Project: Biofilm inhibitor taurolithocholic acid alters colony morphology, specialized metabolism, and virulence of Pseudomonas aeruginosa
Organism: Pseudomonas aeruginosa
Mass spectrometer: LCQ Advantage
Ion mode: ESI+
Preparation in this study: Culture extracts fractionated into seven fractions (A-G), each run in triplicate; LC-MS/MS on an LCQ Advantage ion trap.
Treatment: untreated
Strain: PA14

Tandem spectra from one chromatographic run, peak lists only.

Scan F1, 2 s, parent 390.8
| peak_mz | I(rel) % |
| ---: | ---: |
| 112.5 | 3 |
| 148.9 | 100 |
| 166.6 | 53 |
| 259.6 | 8 |
| 260.5 | 18 |
| 277.8 | 3 |
| 278.7 | 77 |

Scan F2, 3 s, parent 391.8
| peak_mz | I(rel) % |
| ---: | ---: |
| 112.5 | 6 |
| 148.9 | 100 |
| 150.1 | 1 |
| 166.6 | 39 |
| 167.7 | 2 |
| 259.4 | 7 |
| 260.4 | 51 |
| 278.0 | 8 |
| 278.7 | 79 |
| 279.6 | 4 |
| 374.1 | 1 |

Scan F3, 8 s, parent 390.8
| peak_mz | I(rel) % |
| ---: | ---: |
| 112.2 | 5 |
| 120.9 | 1 |
| 148.9 | 100 |
| 166.7 | 71 |
| 253.7 | 1 |
| 257.9 | 1 |
| 258.9 | 3 |
| 260.3 | 20 |
| 277.2 | 1 |
| 278.7 | 95 |

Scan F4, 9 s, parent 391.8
| peak_mz | I(rel) % |
| ---: | ---: |
| 112.5 | 7 |
| 148.9 | 90 |
| 150.0 | 8 |
| 152.4 | 1 |
| 166.6 | 44 |
| 167.7 | 2 |
| 258.7 | 5 |
| 260.3 | 33 |
| 261.5 | 2 |
| 278.6 | 100 |
| 279.7 | 10 |

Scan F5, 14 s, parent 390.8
| peak_mz | I(rel) % |
| ---: | ---: |
| 110.7 | 1 |
| 148.9 | 100 |
| 166.6 | 48 |
| 251.0 | 1 |
| 260.3 | 21 |
| 277.8 | 1 |
| 278.7 | 65 |

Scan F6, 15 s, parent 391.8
| peak_mz | I(rel) % |
| ---: | ---: |
| 112.6 | 5 |
| 148.8 | 100 |
| 149.7 | 1 |
| 166.6 | 46 |
| 260.3 | 33 |
| 278.6 | 98 |
| 279.6 | 3 |

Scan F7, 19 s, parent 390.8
| peak_mz | I(rel) % |
| ---: | ---: |
| 109.3 | 1 |
| 112.5 | 7 |
| 120.9 | 2 |
| 148.9 | 100 |
| 149.8 | 2 |
| 166.6 | 52 |
| 256.0 | 1 |
| 258.8 | 1 |
| 259.5 | 2 |
| 260.3 | 22 |
| 277.5 | 3 |
| 278.6 | 82 |

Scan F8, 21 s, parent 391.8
| peak_mz | I(rel) % |
| ---: | ---: |
| 112.4 | 7 |
| 148.9 | 100 |
| 150.0 | 5 |
| 151.5 | 1 |
| 165.9 | 2 |
| 166.6 | 51 |
| 251.6 | 2 |
| 257.7 | 2 |
| 258.5 | 2 |
| 260.4 | 47 |
| 261.5 | 2 |
| 277.7 | 4 |
| 278.7 | 92 |
| 279.5 | 7 |

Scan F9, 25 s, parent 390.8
| peak_mz | I(rel) % |
| ---: | ---: |
| 112.4 | 3 |
| 132.7 | 1 |
| 148.9 | 100 |
| 166.6 | 41 |
| 259.4 | 3 |
| 260.4 | 18 |
| 277.9 | 2 |
| 278.6 | 69 |

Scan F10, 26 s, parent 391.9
| peak_mz | I(rel) % |
| ---: | ---: |
| 111.1 | 2 |
| 112.5 | 4 |
| 148.9 | 100 |
| 150.0 | 8 |
| 165.7 | 1 |
| 166.6 | 44 |
| 167.5 | 3 |
| 257.5 | 2 |
| 258.7 | 3 |
| 259.7 | 8 |
| 260.4 | 44 |
| 277.7 | 4 |
| 278.6 | 98 |
| 279.7 | 6 |

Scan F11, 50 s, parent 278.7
| peak_mz | I(rel) % |
| ---: | ---: |
| 148.8 | 46 |
| 166.8 | 4 |
| 204.4 | 100 |
| 222.6 | 15 |
| 237.1 | 2 |
| 259.6 | 4 |

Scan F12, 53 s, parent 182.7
| peak_mz | I(rel) % |
| ---: | ---: |
| 120.9 | 1 |
| 125.6 | 1 |
| 126.6 | 16 |
| 144.7 | 2 |
| 154.6 | 100 |
| 164.7 | 3 |
| 182.7 | 10 |

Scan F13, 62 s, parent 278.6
| peak_mz | I(rel) % |
| ---: | ---: |
| 148.7 | 23 |
| 154.8 | 9 |
| 166.5 | 23 |
| 202.0 | 3 |
| 204.3 | 100 |
| 246.8 | 4 |
| 260.7 | 13 |

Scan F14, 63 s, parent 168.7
| peak_mz | I(rel) % |
| ---: | ---: |
| 92.6 | 7 |
| 94.8 | 26 |
| 106.5 | 30 |
| 108.6 | 13 |
| 109.8 | 3 |
| 122.9 | 20 |
| 124.5 | 5 |
| 126.6 | 4 |
| 149.6 | 20 |
| 150.6 | 100 |

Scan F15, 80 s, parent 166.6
| peak_mz | I(rel) % |
| ---: | ---: |
| 104.6 | 100 |
| 107.1 | 17 |
| 138.7 | 16 |
| 147.6 | 5 |

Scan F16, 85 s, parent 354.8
| peak_mz | I(rel) % |
| ---: | ---: |
| 266.8 | 18 |
| 284.6 | 100 |
| 298.5 | 6 |
| 354.7 | 64 |

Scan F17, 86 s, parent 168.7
| peak_mz | I(rel) % |
| ---: | ---: |
| 94.7 | 10 |
| 98.5 | 12 |
| 105.5 | 19 |
| 107.7 | 10 |
| 112.7 | 16 |
| 123.0 | 3 |
| 150.6 | 100 |

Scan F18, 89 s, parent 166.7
| peak_mz | I(rel) % |
| ---: | ---: |
| 104.7 | 100 |
| 106.7 | 25 |
| 108.8 | 5 |
| 148.7 | 26 |
| 166.8 | 13 |

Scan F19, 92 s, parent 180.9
| peak_mz | I(rel) % |
| ---: | ---: |
| 105.6 | 10 |
| 120.8 | 13 |
| 122.9 | 10 |
| 134.7 | 9 |
| 138.6 | 3 |
| 152.5 | 19 |
| 162.9 | 100 |
| 180.9 | 73 |

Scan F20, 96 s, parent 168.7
| peak_mz | I(rel) % |
| ---: | ---: |
| 43.2 | 8 |
| 93.8 | 5 |
| 94.7 | 11 |
| 96.5 | 13 |
| 106.0 | 11 |
| 106.8 | 68 |
| 107.8 | 11 |
| 108.7 | 8 |
| 112.7 | 11 |
| 122.9 | 4 |
| 135.4 | 5 |
| 136.8 | 36 |
| 148.5 | 21 |
| 150.7 | 100 |
| 168.9 | 36 |

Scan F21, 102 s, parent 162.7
| peak_mz | I(rel) % |
| ---: | ---: |
| 88.6 | 5 |
| 104.9 | 27 |
| 106.8 | 100 |
| 115.8 | 12 |
| 129.5 | 22 |
| 134.6 | 10 |
| 143.6 | 20 |
| 162.9 | 36 |

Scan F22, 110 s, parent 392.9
| peak_mz | I(rel) % |
| ---: | ---: |
| 112.5 | 2 |
| 113.8 | 4 |
| 148.9 | 72 |
| 149.9 | 49 |
| 150.9 | 7 |
| 166.6 | 15 |
| 167.7 | 17 |
| 168.5 | 4 |
| 253.1 | 6 |
| 256.6 | 2 |
| 259.7 | 2 |
| 260.6 | 43 |
| 261.4 | 31 |
| 262.6 | 3 |
| 278.0 | 5 |
| 278.7 | 21 |
| 279.7 | 100 |
| 280.6 | 19 |
| 281.2 | 1 |

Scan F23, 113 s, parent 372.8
| peak_mz | I(rel) % |
| ---: | ---: |
| 147.6 | 4 |
| 259.5 | 10 |
| 354.7 | 13 |
| 355.8 | 100 |
| 356.8 | 56 |

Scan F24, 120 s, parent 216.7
| peak_mz | I(rel) % |
| ---: | ---: |
| 110.7 | 23 |
| 159.7 | 14 |
| 198.8 | 100 |
| 199.7 | 3 |
| 216.9 | 31 |

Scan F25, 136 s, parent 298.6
| peak_mz | I(rel) % |
| ---: | ---: |
| 96.8 | 13 |
| 202.6 | 36 |
| 214.7 | 100 |
| 250.9 | 32 |
| 262.6 | 29 |
| 272.6 | 26 |
| 274.3 | 16 |
| 280.4 | 100 |
| 281.8 | 24 |

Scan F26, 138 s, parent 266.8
| peak_mz | I(rel) % |
| ---: | ---: |
| 80.8 | 23 |
| 144.5 | 23 |
| 171.5 | 27 |
| 182.8 | 30 |
| 184.4 | 9 |
| 206.7 | 18 |
| 217.9 | 19 |
| 226.6 | 69 |
| 228.8 | 37 |
| 230.6 | 33 |
| 233.9 | 30 |
| 234.9 | 20 |
| 248.8 | 28 |
| 251.7 | 40 |
| 252.8 | 100 |
| 260.7 | 88 |
| 263.7 | 69 |
| 266.9 | 95 |

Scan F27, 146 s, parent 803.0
| peak_mz | I(rel) % |
| ---: | ---: |
| 412.5 | 29 |
| 413.2 | 4 |
| 464.3 | 31 |
| 503.4 | 100 |
| 524.6 | 12 |
| 598.9 | 42 |
| 619.8 | 15 |
| 653.5 | 22 |
| 692.2 | 15 |
| 773.3 | 7 |
| 783.8 | 27 |
| 786.7 | 15 |

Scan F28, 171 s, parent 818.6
| peak_mz | I(rel) % |
| ---: | ---: |
| 418.2 | 37 |
| 503.0 | 11 |
| 537.3 | 61 |
| 562.8 | 20 |
| 683.2 | 61 |
| 754.5 | 16 |
| 781.9 | 27 |
| 800.4 | 100 |

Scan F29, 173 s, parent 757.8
| peak_mz | I(rel) % |
| ---: | ---: |
| 266.9 | 27 |
| 280.7 | 51 |
| 282.3 | 9 |
| 284.9 | 2 |
| 297.3 | 3 |
| 298.5 | 100 |
| 312.8 | 4 |
| 324.9 | 27 |
| 356.2 | 16 |
| 358.5 | 33 |
| 370.3 | 6 |
| 372.4 | 22 |
| 390.3 | 7 |
| 414.6 | 21 |
| 428.8 | 60 |
| 502.6 | 24 |
| 541.1 | 9 |
| 618.7 | 11 |
| 672.1 | 3 |
| 684.8 | 17 |
| 721.2 | 8 |
| 737.6 | 3 |

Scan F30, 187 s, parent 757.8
| peak_mz | I(rel) % |
| ---: | ---: |
| 248.7 | 6 |
| 264.9 | 6 |
| 266.7 | 9 |
| 280.8 | 5 |
| 298.3 | 100 |
| 312.8 | 6 |
| 344.3 | 7 |
| 355.2 | 9 |
| 357.8 | 3 |
| 358.5 | 10 |
| 414.8 | 20 |
| 428.6 | 28 |
| 502.5 | 36 |
| 606.5 | 14 |
| 721.1 | 15 |
| 737.0 | 9 |
